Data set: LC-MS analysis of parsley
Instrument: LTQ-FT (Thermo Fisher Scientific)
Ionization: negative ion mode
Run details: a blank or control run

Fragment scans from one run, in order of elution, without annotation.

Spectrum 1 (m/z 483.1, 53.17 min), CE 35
192.2 89
236.9 201
251.0 240
302.1 176
334.1 485
334.9 315
350.4 291
368.1 89
387.1 250
387.8 179
393.7 441
397.9 104
403.3 253
407.2 561
408.7 111
410.5 327
411.4 89
420.6 228
421.4 500
434.8 251
436.6 999
437.4 68
440.9 188
446.2 969
447.4 504
449.2 79
463.4 191
465.2 89
468.1 131

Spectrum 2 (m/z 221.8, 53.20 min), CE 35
177.1 107
177.9 55
179.9 32
201.3 24
203.2 20
203.9 999
204.9 183
221.8 74

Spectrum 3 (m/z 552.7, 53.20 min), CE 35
221.8 777
257.8 114
313.1 296
355.1 166
388.7 230
455.1 127
456.3 400
467.3 145
469.3 272
484.1 286
485.1 288
495.1 226
506.3 705
507.3 462
508.6 235
509.4 47
511.0 263
516.2 464
516.9 435
520.8 209
534.3 999
543.7 208

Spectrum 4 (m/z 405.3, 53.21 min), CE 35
260.3 47
270.0 22
299.3 35
309.2 50
317.3 43
334.2 26
341.3 122
345.0 25
357.3 58
359.2 999
361.1 39
370.1 86
387.3 202
395.6 67

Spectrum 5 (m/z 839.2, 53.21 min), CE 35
755.1 425
790.6 358
791.8 49
793.0 76
794.5 124
812.0 192
816.6 471
818.5 272
821.0 999

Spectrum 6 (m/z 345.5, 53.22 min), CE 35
143.2 46
171.4 88
197.2 23
217.0 102
220.8 21
241.0 54
245.2 38
247.2 46
259.4 58
261.0 46
266.0 46
267.5 26
281.1 66
282.0 57
283.1 90
288.0 62
291.6 21
299.1 32
300.1 106
300.8 192
303.1 108
308.0 43
309.3 182
310.3 50
313.2 55
316.5 45
318.7 33
327.2 999
328.2 70
329.6 55
336.0 61
345.1 64

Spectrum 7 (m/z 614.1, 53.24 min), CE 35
318.1 420
370.2 62
440.5 300
467.9 281
482.2 197
498.1 180
505.7 244
514.0 153
539.9 183
546.2 320
555.7 112
562.0 321
567.7 641
569.8 999
570.6 173
577.8 513
583.4 76
589.9 356
590.7 592
592.4 484
597.2 436

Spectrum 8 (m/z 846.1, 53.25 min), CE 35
788.9 98
793.3 365
808.8 999
828.8 419
837.0 254
846.1 575

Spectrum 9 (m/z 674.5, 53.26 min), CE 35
578.1 187
605.6 172
609.3 148
628.1 548
638.8 352
647.3 358
655.9 803
656.9 714
657.6 202
665.2 85
674.9 999

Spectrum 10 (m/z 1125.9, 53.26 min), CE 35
723.3 334
796.5 108
1046.8 999
1051.7 524

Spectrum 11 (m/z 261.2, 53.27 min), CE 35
214.9 37
217.0 38
243.1 999

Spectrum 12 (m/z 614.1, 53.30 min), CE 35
193.8 187
247.3 210
330.9 182
355.2 398
378.4 114
535.3 147
546.1 370
550.4 282
558.1 270
567.9 283
569.0 158
570.1 49
577.6 260
578.2 152
584.3 273
595.6 999
596.3 344
597.4 75
600.2 107
606.9 208
614.5 378
